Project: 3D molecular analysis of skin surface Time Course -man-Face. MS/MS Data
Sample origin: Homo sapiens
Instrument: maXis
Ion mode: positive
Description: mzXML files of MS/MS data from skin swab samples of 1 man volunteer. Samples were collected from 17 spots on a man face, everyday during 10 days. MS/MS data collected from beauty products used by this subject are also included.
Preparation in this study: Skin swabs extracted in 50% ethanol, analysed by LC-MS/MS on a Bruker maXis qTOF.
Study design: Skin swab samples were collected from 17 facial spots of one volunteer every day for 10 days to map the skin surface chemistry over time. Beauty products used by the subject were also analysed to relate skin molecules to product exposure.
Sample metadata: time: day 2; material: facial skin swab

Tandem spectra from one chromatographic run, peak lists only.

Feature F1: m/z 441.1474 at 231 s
abundant (above 33% of base peak): m/z 439.3011, 439.2632, 439.2320, 416.1214, 410.1344, 353.1585, 351.1268, 345.1481, 340.1121, 253.0937, 251.1186, 245.1100, 235.1355, 181.0563

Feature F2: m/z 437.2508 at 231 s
less abundant (8-33%): m/z 435.1740, 410.8400, 402.2524, 395.0994, 300.8868, 159.0711
abundant (above 33% of base peak): m/z 437.2499, 435.2619, 435.2292, 383.1489, 377.1922, 361.0340, 203.0946, 194.1252

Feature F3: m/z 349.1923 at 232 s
abundant (above 33% of base peak): m/z 334.8579, 309.6879, 289.0534, 280.2126, 280.1260, 272.0603, 247.0883, 238.9842, 214.9980, 211.1313, 199.8148, 167.9006, 167.0995, 124.0892

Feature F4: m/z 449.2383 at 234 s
abundant (above 33% of base peak): m/z 449.2408, 446.2234, 434.2595, 424.7071, 421.0849, 411.2997, 401.8889, 348.1456, 319.1491, 288.0695, 270.0876, 251.0743, 209.0455, 149.1036

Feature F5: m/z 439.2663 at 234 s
less abundant (8-33%): m/z 396.1759, 373.2326, 354.2288, 344.0653, 180.1468, 142.1651
abundant (above 33% of base peak): m/z 439.2648, 437.2882, 437.2446, 436.7308, 424.2478, 418.4466, 406.8918, 152.1127

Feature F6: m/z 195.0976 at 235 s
abundant (above 33% of base peak): m/z 193.1226, 193.0998, 179.1065, 177.1117, 174.9754, 170.1310, 154.9611, 149.0234, 147.0354, 140.0846, 140.0163, 135.0565, 133.1045, 130.9252

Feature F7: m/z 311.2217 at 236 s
abundant (above 33% of base peak): m/z 309.1609, 309.1350, 294.2198, 293.2306, 292.1376, 291.1983, 283.1690, 267.1604, 233.1651, 211.1716, 205.0878, 165.1271, 119.0815, 117.0659

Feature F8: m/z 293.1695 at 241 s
less abundant (8-33%): m/z 211.1779
abundant (above 33% of base peak): m/z 291.1911, 291.1522, 291.1250, 291.0401, 277.1696, 273.2274, 267.1068, 255.1244, 209.1158, 136.0693, 126.0682

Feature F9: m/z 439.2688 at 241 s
less abundant (8-33%): m/z 437.2632, 437.1892, 413.1431, 409.7520, 375.2624, 367.2019, 360.1689, 357.2851, 351.1831, 327.1170, 255.1689, 207.1424
abundant (above 33% of base peak): m/z 437.2791, 437.2477

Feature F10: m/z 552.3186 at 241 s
abundant (above 33% of base peak): m/z 552.3249, 526.9668, 486.1581, 438.2260, 436.4446, 417.2594, 407.2459, 393.1361, 363.1248, 325.1294, 303.1284, 278.0749, 253.0844, 208.8560

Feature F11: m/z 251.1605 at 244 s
low abundance (below 8%): m/z 131.0005
less abundant (8-33%): m/z 249.1428, 249.1170, 243.8488, 235.8229, 219.0915, 218.0440, 203.0976, 188.0754, 155.1075, 149.1257, 137.0974, 89.0768
abundant (above 33% of base peak): m/z 251.1601

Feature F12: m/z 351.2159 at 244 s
less abundant (8-33%): m/z 349.1980, 334.2142, 317.1723, 284.0876, 277.0403, 253.8607, 244.0416, 241.1710, 220.0057, 209.1581, 164.1134, 162.0977, 159.0813
abundant (above 33% of base peak): m/z 351.2128

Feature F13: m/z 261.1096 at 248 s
less abundant (8-33%): m/z 259.1326, 201.1337
abundant (above 33% of base peak): m/z 261.1128, 259.0877, 241.0904, 221.1110, 213.1431, 205.1276, 199.9922, 178.1543, 130.0409

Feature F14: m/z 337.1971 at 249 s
low abundance (below 8%): m/z 193.1253
less abundant (8-33%): m/z 335.1879, 295.0634, 293.1418, 291.1381, 282.1014, 266.1184, 250.1323, 201.1195, 180.0880, 156.1228, 126.9859, 114.1002
abundant (above 33% of base peak): m/z 337.1990

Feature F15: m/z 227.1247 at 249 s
low abundance (below 8%): m/z 170.1024, 131.0801
less abundant (8-33%): m/z 225.1093, 193.1585, 192.1778, 185.0955, 149.1303, 145.1230, 139.0711, 128.9469
abundant (above 33% of base peak): m/z 227.1218, 167.9574

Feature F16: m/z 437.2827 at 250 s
abundant (above 33% of base peak): m/z 435.2715, 435.2368, 435.2024, 419.2613, 418.2309, 403.2387, 393.3880, 392.1337, 380.2440, 380.1664, 335.1638, 323.1116, 291.1483, 195.1330

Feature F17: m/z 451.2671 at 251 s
less abundant (8-33%): m/z 449.2442, 442.2134, 431.2663, 400.0957, 394.7157, 393.2185, 392.4099, 347.2069, 335.1931, 245.1401, 199.1431, 171.1008, 133.1022
abundant (above 33% of base peak): m/z 451.2672

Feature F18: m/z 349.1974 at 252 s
less abundant (8-33%): m/z 347.2884, 347.2180, 347.1895, 333.1847, 327.1705, 305.1480, 293.2031, 293.1793, 280.1577, 276.2091, 195.1441, 147.1126, 137.0693
abundant (above 33% of base peak): m/z 349.1968

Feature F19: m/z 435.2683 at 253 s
less abundant (8-33%): m/z 415.2325, 401.1234, 271.9914, 211.1255
abundant (above 33% of base peak): m/z 435.2650, 433.2515, 433.2099, 423.1049, 401.2031, 329.1680, 317.0939, 286.0059, 281.1362, 261.1484

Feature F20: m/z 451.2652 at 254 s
less abundant (8-33%): m/z 437.2595, 434.2682, 423.1912, 415.2232, 373.0418, 335.1786, 324.2254, 251.1186, 243.1281, 243.0567, 241.0564, 193.1255
abundant (above 33% of base peak): m/z 451.2686, 449.2498

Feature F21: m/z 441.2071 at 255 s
less abundant (8-33%): m/z 439.2176, 439.2047, 407.2980, 376.2267, 355.1101, 342.8376, 337.7380, 321.7861, 249.1169, 246.7759, 245.1154, 195.1082, 121.1209
abundant (above 33% of base peak): m/z 441.2105

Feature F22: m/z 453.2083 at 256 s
less abundant (8-33%): m/z 453.2108, 400.2354, 374.2220, 365.1528, 335.2080, 309.1736, 251.1219, 249.1420, 249.1106, 217.0840, 197.1346, 180.9573, 123.0495
abundant (above 33% of base peak): m/z 451.2628

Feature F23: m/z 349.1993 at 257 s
less abundant (8-33%): m/z 347.2576, 347.1810, 347.1443, 320.1421, 301.6779, 293.2578, 293.1181, 289.7815, 281.1797, 215.0623, 207.0620, 180.2030, 125.0534
abundant (above 33% of base peak): m/z 349.2000

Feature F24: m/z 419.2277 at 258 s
less abundant (8-33%): m/z 403.2204, 401.2909, 384.1858, 238.1696, 229.0683, 228.1324, 227.1219, 213.1141, 193.0895, 157.0967, 111.9737, 107.0503
abundant (above 33% of base peak): m/z 401.2163, 383.2027

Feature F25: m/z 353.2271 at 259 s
low abundance (below 8%): m/z 332.2154, 314.2014
less abundant (8-33%): m/z 351.1788, 335.2732, 319.1457, 273.1250, 262.0530, 260.0950, 207.1020, 181.1259, 169.0865, 163.1127, 155.0528
abundant (above 33% of base peak): m/z 353.2278

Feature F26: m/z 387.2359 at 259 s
abundant (above 33% of base peak): m/z 387.2323, 385.2202, 385.1597, 351.2535, 350.0832, 326.1130, 316.1271, 261.1034, 224.0952, 209.1492, 193.0867, 191.0868, 147.0764, 95.0533

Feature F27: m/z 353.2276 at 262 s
abundant (above 33% of base peak): m/z 351.2760, 351.2124, 331.2984, 330.2125, 304.9987, 295.1559, 256.1584, 253.1539, 233.1438, 226.1468, 201.0576, 157.0668, 114.1386, 82.9060

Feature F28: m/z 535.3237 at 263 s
abundant (above 33% of base peak): m/z 533.3423, 533.2850, 491.8616, 487.1543, 409.1797, 393.0963, 367.1062, 301.1700, 277.8954, 251.1281, 210.0887, 167.0688, 163.0797, 145.0632

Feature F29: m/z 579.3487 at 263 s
abundant (above 33% of base peak): m/z 579.3496, 577.3323, 568.7500, 561.2659, 543.3104, 541.0211, 379.1971, 379.1700, 368.1518, 319.1849, 283.0786, 253.2869, 189.0564, 164.9225

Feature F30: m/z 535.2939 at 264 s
abundant (above 33% of base peak): m/z 533.3006, 532.3392, 411.2154, 349.1977, 323.1870, 262.1047, 235.1234, 223.1608, 209.0745, 207.0993, 191.0512, 174.0763, 149.0989, 119.8778

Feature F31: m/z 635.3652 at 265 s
abundant (above 33% of base peak): m/z 635.3695, 624.2014, 579.2401, 555.6406, 546.2229, 478.1079, 373.2213, 359.9230, 291.1921, 268.1223, 241.0533, 236.1131, 235.1020, 125.0957

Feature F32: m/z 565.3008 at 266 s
abundant (above 33% of base peak): m/z 565.3004, 563.3673, 563.2479, 512.8035, 484.1717, 472.6922, 366.1001, 341.1883, 309.1654, 297.1081, 266.0926, 191.0594, 161.0881, 123.0472

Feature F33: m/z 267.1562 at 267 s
less abundant (8-33%): m/z 247.2261, 229.2159, 208.0598, 147.0402
abundant (above 33% of base peak): m/z 267.1559, 243.1622, 217.1249, 185.1362

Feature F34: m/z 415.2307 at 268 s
less abundant (8-33%): m/z 385.1421, 303.9810, 291.2027
abundant (above 33% of base peak): m/z 412.2542, 229.1767, 207.0820, 189.1130, 171.0978, 162.0950, 159.0473, 158.0735, 149.1036, 143.1112, 100.0458

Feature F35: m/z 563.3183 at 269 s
abundant (above 33% of base peak): m/z 560.2758, 507.3455, 499.1981, 472.2248, 451.2448, 399.1885, 373.2789, 363.2154, 356.9198, 311.1010, 289.0805, 184.9981, 146.8858, 127.0801

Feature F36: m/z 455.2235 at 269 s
low abundance (below 8%): m/z 423.3261, 415.1191, 413.2720, 409.1554, 372.8023, 342.2073, 336.2141, 331.2186, 323.0795, 305.1759, 179.1385
less abundant (8-33%): m/z 323.1654, 108.0803
abundant (above 33% of base peak): m/z 455.2223

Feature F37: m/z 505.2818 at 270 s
abundant (above 33% of base peak): m/z 488.2354, 482.3122, 458.1795, 443.2771, 323.2405, 303.1107, 293.1725, 292.1715, 238.0990, 233.0648, 227.1265, 203.1342, 189.1603, 166.1003

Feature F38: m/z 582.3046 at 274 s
abundant (above 33% of base peak): m/z 580.3523, 579.3354, 549.2930, 545.3353, 463.2979, 461.2953, 321.2044, 295.0843, 285.1923, 275.1487, 250.1735, 213.1230, 191.1118, 120.0479

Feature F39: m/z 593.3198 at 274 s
abundant (above 33% of base peak): m/z 593.3181, 591.3190, 435.2728, 427.2257, 366.1347, 345.2334, 345.1336, 337.1640, 318.0696, 317.1368, 295.1219, 237.1390, 200.0937, 189.0948

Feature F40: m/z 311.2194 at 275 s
abundant (above 33% of base peak): m/z 311.2216, 309.1593, 309.1278, 291.2027, 283.0316, 272.8817, 269.1400, 233.1042, 221.0902, 189.1165, 155.1067, 149.0963, 133.0701, 109.0633

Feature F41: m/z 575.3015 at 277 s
abundant (above 33% of base peak): m/z 573.3486, 568.7685, 508.2701, 465.8196, 351.2137, 350.2060, 347.1751, 337.1160, 267.0640, 237.7949, 217.0896, 203.1058, 193.1170, 127.0779

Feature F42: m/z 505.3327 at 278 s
less abundant (8-33%): m/z 503.3282, 467.1954, 461.2178, 419.1473, 415.3948, 398.1672, 307.8135, 275.7065, 250.1890, 211.0272, 187.1156, 164.0240, 125.0956
abundant (above 33% of base peak): m/z 505.3345

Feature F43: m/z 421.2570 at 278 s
abundant (above 33% of base peak): m/z 421.2535, 419.2843, 419.2416, 419.1962, 389.3877, 383.2111, 359.1606, 356.1870, 314.2826, 313.2109, 246.0726, 223.1309, 163.0695, 107.0873

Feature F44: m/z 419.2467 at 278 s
abundant (above 33% of base peak): m/z 419.2434, 417.2239, 411.1990, 380.1393, 331.2149, 303.1453, 301.2009, 233.1772, 231.0607, 210.8595, 172.1123, 171.1320, 157.0592, 92.0579

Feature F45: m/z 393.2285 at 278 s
abundant (above 33% of base peak): m/z 393.2236, 391.2082, 360.1381, 314.8827, 313.9475, 290.2152, 265.3171, 227.1719, 194.1280, 173.0719, 157.0118, 149.0210, 148.0532, 139.1110

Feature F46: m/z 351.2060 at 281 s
less abundant (8-33%): m/z 328.1361, 291.1518, 260.1074, 241.1243, 147.0716, 99.0847
abundant (above 33% of base peak): m/z 349.1952, 348.2201, 343.1542, 323.1845, 295.1524, 267.1618, 226.1168, 210.1322

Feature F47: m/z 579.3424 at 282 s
abundant (above 33% of base peak): m/z 579.3462, 577.7808, 576.2557, 538.9543, 487.6821, 429.1987, 353.2300, 337.1934, 310.1685, 285.1622, 243.1067, 223.1461, 220.1032, 149.1330

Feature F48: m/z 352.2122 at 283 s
abundant (above 33% of base peak): m/z 350.2402, 350.2003, 350.1582, 349.6891, 319.1817, 283.1458, 265.1425, 257.1024, 179.1388, 161.9306, 126.8359, 95.0476

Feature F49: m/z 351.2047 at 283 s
less abundant (8-33%): m/z 225.1961, 224.8796
abundant (above 33% of base peak): m/z 349.2238, 349.1859, 348.7553, 332.1866, 327.1600, 313.1477, 310.1227, 293.7455, 267.1489, 258.9277, 257.1565, 209.1379

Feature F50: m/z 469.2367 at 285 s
less abundant (8-33%): m/z 467.1898, 419.1720, 418.1702, 413.2829, 390.1187, 348.3725, 320.1814, 309.1700, 303.2113, 282.9480, 281.1364, 224.2056, 219.0737
abundant (above 33% of base peak): m/z 469.2396

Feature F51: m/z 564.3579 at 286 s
abundant (above 33% of base peak): m/z 562.2903, 561.2623, 556.3458, 549.6810, 509.3401, 442.6540, 407.1901, 404.2556, 382.1491, 363.1745, 353.2491, 332.1618, 221.1262, 177.0566

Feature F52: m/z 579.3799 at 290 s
abundant (above 33% of base peak): m/z 577.5364, 577.3366, 531.9078, 527.0123, 486.8822, 467.1098, 460.3808, 349.2015, 320.1922, 279.1644, 239.1014, 236.9949, 191.1393, 187.0967

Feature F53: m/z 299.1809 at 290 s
low abundance (below 8%): m/z 297.1665
less abundant (8-33%): m/z 297.2386, 281.1598, 280.7962, 279.7932, 279.2508, 251.2039, 247.2074, 240.2322, 237.1848, 223.1073, 214.0362, 105.0704
abundant (above 33% of base peak): m/z 299.1835

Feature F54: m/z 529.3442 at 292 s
less abundant (8-33%): m/z 520.1860, 444.9639, 351.2131, 278.7325, 129.0760
abundant (above 33% of base peak): m/z 529.3459, 527.7440, 488.3022, 485.2591, 484.2074, 360.8832, 310.8314, 235.1267, 217.1633

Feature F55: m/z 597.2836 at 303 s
less abundant (8-33%): m/z 595.3163, 528.3333, 433.6670, 433.2236, 409.1774, 397.8298, 393.2620, 281.1330, 240.9174, 211.0967, 166.1029, 164.1056, 154.1471
abundant (above 33% of base peak): m/z 597.2872

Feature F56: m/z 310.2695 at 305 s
less abundant (8-33%): m/z 304.7416, 295.1286, 292.1927, 292.1717, 271.2602, 259.0526, 244.1938, 240.1335, 228.1296, 227.0637, 207.1136, 205.1648, 166.1620
abundant (above 33% of base peak): m/z 310.2703

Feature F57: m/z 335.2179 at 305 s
less abundant (8-33%): m/z 333.2213, 333.1922, 300.2072, 298.9430, 298.1726, 294.2062, 293.9843, 291.1690, 289.9409, 257.1023, 253.2458, 221.9850
abundant (above 33% of base peak): m/z 335.2177, 171.1113

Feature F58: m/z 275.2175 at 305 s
abundant (above 33% of base peak): m/z 273.1713, 273.1417, 255.1720, 235.1337, 221.1942, 213.9198, 193.9700, 192.7938, 191.0292, 152.1153, 139.1041, 130.9299, 121.0990, 106.0540

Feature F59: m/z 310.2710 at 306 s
low abundance (below 8%): m/z 233.2899, 197.1262
less abundant (8-33%): m/z 293.2126, 293.1876, 291.1962, 271.2668, 265.1716, 196.1466, 187.1131, 171.1009, 110.0696, 105.0643, 91.0506
abundant (above 33% of base peak): m/z 310.2707

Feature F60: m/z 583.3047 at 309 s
less abundant (8-33%): m/z 567.3323, 554.4598, 526.2271, 491.2356, 463.2896, 418.4760, 362.1850, 301.1911, 260.8852, 247.1169, 224.9395, 185.1338
abundant (above 33% of base peak): m/z 583.3058, 217.1193

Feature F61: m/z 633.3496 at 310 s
abundant (above 33% of base peak): m/z 631.3886, 630.4188, 599.3588, 577.3173, 570.3306, 426.8068, 415.2435, 363.9335, 219.0535, 171.1011, 158.9635, 145.1018, 125.0952, 119.0817

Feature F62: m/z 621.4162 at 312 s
less abundant (8-33%): m/z 618.3705, 602.3926, 578.3117, 569.3867, 557.2891, 358.2224, 335.1425, 270.9817, 132.1351
abundant (above 33% of base peak): m/z 621.4165, 583.3433, 496.5741, 492.8998, 338.0710

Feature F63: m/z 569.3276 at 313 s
less abundant (8-33%): m/z 540.5121, 531.2837, 393.9097
abundant (above 33% of base peak): m/z 569.3268, 567.3458, 553.3679, 539.6333, 502.9363, 341.1922, 294.9440, 252.1922, 227.1146, 205.1220, 98.0690

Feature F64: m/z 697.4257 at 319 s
abundant (above 33% of base peak): m/z 601.2844, 469.2977, 453.0610, 421.7107, 419.2620, 353.0766, 315.1799, 292.1821, 255.0609, 248.1410, 215.1413, 156.1479, 145.0321, 131.0803

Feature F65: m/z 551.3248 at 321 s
abundant (above 33% of base peak): m/z 551.3221, 549.2925, 542.7682, 541.2994, 532.3351, 526.9851, 524.3157, 517.2078, 503.2268, 502.3164, 463.0753, 334.2250, 226.9528, 133.1070

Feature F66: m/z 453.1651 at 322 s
low abundance (below 8%): m/z 319.1603
less abundant (8-33%): m/z 451.2648, 418.4188, 416.1380, 415.2291, 410.1146, 360.9473, 357.1986, 343.1325, 323.1121, 314.9989, 303.1907, 193.1450
abundant (above 33% of base peak): m/z 453.1682

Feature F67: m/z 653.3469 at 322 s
abundant (above 33% of base peak): m/z 650.4232, 650.3774, 618.3631, 611.1830, 509.2362, 508.3114, 438.2029, 437.1886, 256.9556, 226.9528, 205.1050, 181.1288, 169.0841, 135.0058

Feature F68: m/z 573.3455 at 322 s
less abundant (8-33%): m/z 455.2623, 399.2338
abundant (above 33% of base peak): m/z 547.1583, 466.1899, 438.1931, 437.1936, 365.2365, 362.6698, 308.1876, 235.0778, 227.1205, 189.1126, 140.0376, 126.0995

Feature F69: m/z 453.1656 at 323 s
less abundant (8-33%): m/z 451.2538, 450.3579, 435.1898, 424.8964, 342.1746, 340.2482, 339.1477, 326.3111, 264.2131, 245.0749, 187.0723, 128.0852, 107.0504
abundant (above 33% of base peak): m/z 453.1709

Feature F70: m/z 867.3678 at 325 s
low abundance (below 8%): m/z 769.4779, 734.3665, 451.6897, 337.2118, 177.0565
less abundant (8-33%): m/z 793.5746, 777.9147, 771.9367, 471.2661, 459.1735, 455.1666, 253.0814
abundant (above 33% of base peak): m/z 454.1718, 453.1648

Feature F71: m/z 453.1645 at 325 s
less abundant (8-33%): m/z 451.2495, 450.2599, 437.6639, 435.2814, 411.1877, 394.2064, 341.1300, 333.2434, 313.2044, 283.2263, 245.1342, 240.8436, 213.8123
abundant (above 33% of base peak): m/z 453.1677

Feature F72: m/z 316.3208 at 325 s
low abundance (below 8%): m/z 306.7395
less abundant (8-33%): m/z 299.1877, 296.2343, 259.9827, 252.2114, 237.1790, 224.9724, 212.1509, 151.1132, 106.0336
abundant (above 33% of base peak): m/z 316.3219

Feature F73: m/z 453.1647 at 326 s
low abundance (below 8%): m/z 437.2685, 347.2632
less abundant (8-33%): m/z 451.2746, 441.0515, 434.2191, 428.7124, 422.9667, 417.3044, 396.4264, 352.7516, 309.1319, 247.1326, 180.9816
abundant (above 33% of base peak): m/z 453.1647

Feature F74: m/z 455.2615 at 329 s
low abundance (below 8%): m/z 452.7854, 419.2658
less abundant (8-33%): m/z 453.2726, 449.2814, 413.2562, 409.3208, 394.9176, 389.2388, 309.1141, 110.0675
abundant (above 33% of base peak): m/z 453.1634, 438.3424

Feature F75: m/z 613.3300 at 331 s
less abundant (8-33%): m/z 596.2733, 579.3224, 570.7223, 566.7637, 534.3439, 474.9414, 284.9203
abundant (above 33% of base peak): m/z 611.3367, 580.3097, 428.2374, 412.1124, 326.9084, 293.1901, 121.0948

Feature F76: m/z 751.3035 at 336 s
less abundant (8-33%): m/z 656.3089, 577.3355, 577.2925, 565.3480, 564.3020, 395.3726, 377.2233, 347.0366, 339.8590, 215.1266, 156.0981
abundant (above 33% of base peak): m/z 438.2018, 437.1915, 337.1055

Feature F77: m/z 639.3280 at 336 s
abundant (above 33% of base peak): m/z 637.3501, 637.3144, 594.2235, 524.1878, 481.3077, 435.3224, 430.9153, 382.1758, 268.2300, 248.1597, 247.1855, 211.0852, 168.7969, 159.1163

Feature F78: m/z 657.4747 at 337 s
less abundant (8-33%): m/z 655.3318, 621.4054, 345.2444, 337.0966, 226.9497, 135.0797
abundant (above 33% of base peak): m/z 618.4420, 395.2618, 373.1716, 342.1745, 340.1163, 339.1085, 338.1062, 117.0928

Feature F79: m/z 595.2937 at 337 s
abundant (above 33% of base peak): m/z 593.2900, 592.3232, 587.8367, 539.2959, 525.3139, 455.2875, 442.7621, 337.1036, 284.1177, 279.1012, 207.1423, 169.0633, 163.0722, 96.9958

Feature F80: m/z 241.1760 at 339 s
low abundance (below 8%): m/z 184.8467
less abundant (8-33%): m/z 239.1229, 183.0112, 75.8902
abundant (above 33% of base peak): m/z 241.1728, 113.0589, 74.9602

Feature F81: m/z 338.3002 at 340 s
less abundant (8-33%): m/z 336.2130, 328.1691, 318.1763, 316.1842, 311.2912, 297.1462, 277.2028, 258.1567, 215.1385, 211.1172, 208.1606, 147.1129, 138.9587
abundant (above 33% of base peak): m/z 338.3022

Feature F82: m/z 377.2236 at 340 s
less abundant (8-33%): m/z 267.1524, 249.7866, 211.9335
abundant (above 33% of base peak): m/z 377.2270, 375.2210, 375.1584, 357.2476, 337.1021, 322.7009, 279.2178, 265.1653, 265.1393, 230.0819, 223.0569

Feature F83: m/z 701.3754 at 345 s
less abundant (8-33%): m/z 699.3835, 677.5679, 617.4437, 446.1994, 431.0152, 396.2642, 377.2394, 347.0987, 327.1678, 294.9240, 256.9495, 244.0854, 203.0723
abundant (above 33% of base peak): m/z 701.3677

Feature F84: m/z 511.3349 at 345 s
less abundant (8-33%): m/z 508.8955, 467.2543, 463.1530, 417.0769, 393.1918, 375.9610, 370.8229, 337.1389, 280.2233, 276.1999, 236.1718, 221.0493, 167.0974
abundant (above 33% of base peak): m/z 511.3418

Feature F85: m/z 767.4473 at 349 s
abundant (above 33% of base peak): m/z 765.4745, 765.4212, 763.4143, 753.4191, 736.3251, 634.8784, 520.8442, 479.2144, 402.2088, 337.1567, 289.9240, 268.9608, 156.9422, 121.1034

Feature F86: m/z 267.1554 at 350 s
less abundant (8-33%): m/z 259.7677, 248.9003, 239.9548, 239.0677, 139.1582, 109.0967
abundant (above 33% of base peak): m/z 267.1527, 265.1430, 215.1793, 172.1178

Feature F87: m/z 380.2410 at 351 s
abundant (above 33% of base peak): m/z 380.2415, 378.2719, 377.2623, 362.7382, 355.2529, 343.2580, 341.1594, 332.8874, 326.1855, 285.1252, 250.0855, 232.1302, 198.9580, 185.1311

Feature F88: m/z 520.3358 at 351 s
less abundant (8-33%): m/z 453.1546, 351.9522, 343.2508, 226.9533
abundant (above 33% of base peak): m/z 520.3289, 517.2761, 465.2068, 450.3373, 335.0117, 235.9818, 184.0820, 163.1461, 154.0412, 104.1017

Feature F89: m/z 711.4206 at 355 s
abundant (above 33% of base peak): m/z 711.4133, 709.3978, 709.3572, 708.3618, 707.4669, 684.8607, 597.3090, 524.2659, 509.2635, 270.9885, 251.1537, 226.9560, 133.1048, 116.0626

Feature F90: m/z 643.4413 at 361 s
abundant (above 33% of base peak): m/z 641.4315, 641.3797, 640.2203, 635.8064, 575.8064, 530.3988, 466.3230, 457.2475, 445.2198, 439.2848, 399.2923, 315.2010, 313.2746, 291.1962

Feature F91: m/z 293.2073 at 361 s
less abundant (8-33%): m/z 291.1976, 286.8215, 275.2048, 273.1813, 262.1339, 255.2294, 248.0062, 233.1623, 232.9223, 231.0519, 223.1104, 158.9644, 133.0037
abundant (above 33% of base peak): m/z 293.2083
